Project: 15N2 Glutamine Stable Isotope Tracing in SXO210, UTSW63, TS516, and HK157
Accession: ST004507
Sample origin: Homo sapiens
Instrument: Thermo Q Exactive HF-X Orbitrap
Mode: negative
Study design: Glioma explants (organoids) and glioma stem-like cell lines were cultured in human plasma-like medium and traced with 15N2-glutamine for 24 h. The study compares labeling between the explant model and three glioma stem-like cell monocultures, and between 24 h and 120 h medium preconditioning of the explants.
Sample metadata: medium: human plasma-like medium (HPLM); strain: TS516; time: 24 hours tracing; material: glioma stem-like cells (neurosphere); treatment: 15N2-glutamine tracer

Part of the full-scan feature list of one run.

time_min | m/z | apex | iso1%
8.63 | 214.008 | 6.1e4 | -
8.63 | 380.990 | 5.5e4 | -
8.63 | 250.947 | 5.5e4 | -
8.63 | 497.044 | 4.9e4 | -
8.63 | 313.080 | 4.7e4 | -
8.65 | 237.988 | 2.6e5 | -
8.65 | 140.043 | 1.6e5 | -
8.65 | 188.060 | 1.4e5 | -
8.65 | 139.981 | 1.4e5 | -
8.65 | 297.106 | 1.2e5 | -
8.65 | 300.049 | 1.1e5 | -
8.65 | 276.122 | 1.0e5 | -
8.65 | 362.951 | 1.0e5 | -
8.65 | 199.967 | 8.7e4 | -
8.65 | 243.996 | 8.3e4 | -
8.65 | 78.972 | 7.6e4 | -
8.65 | 259.970 | 7.0e4 | -
8.66 | 237.055 | 3.0e5 | -
8.66 | 197.970 | 2.5e5 | -
8.66 | 341.999 | 1.6e5 | -
8.66 | 260.023 | 8.4e4 | -
8.66 | 182.020 | 7.6e4 | -
8.66 | 406.038 | 6.6e4 | -
8.66 | 164.994 | 6.1e4 | -
8.66 | 158.989 | 6.0e4 | -
8.66 | 238.052 | 5.7e4 | -
8.66 | 491.061 | 5.5e4 | -
8.66 | 398.130 | 5.2e4 | -
8.66 | 327.181 | 4.5e4 | -
8.66 | 444.953 | 4.5e4 | -
8.68 | 222.015 | 9.0e5 | -
8.68 | 124.999 | 8.2e5 | -
8.68 | 115.999 | 7.3e5 | -
8.68 | 360.010 | 3.4e5 | -
8.68 | 382.100 | 2.4e5 | -
8.68 | 154.062 | 2.3e5 | -
8.68 | 341.974 | 2.0e5 | -
8.68 | 265.148 | 1.4e5 | -
8.68 | 326.000 | 1.3e5 | -
8.68 | 362.006 | 1.2e5 | -
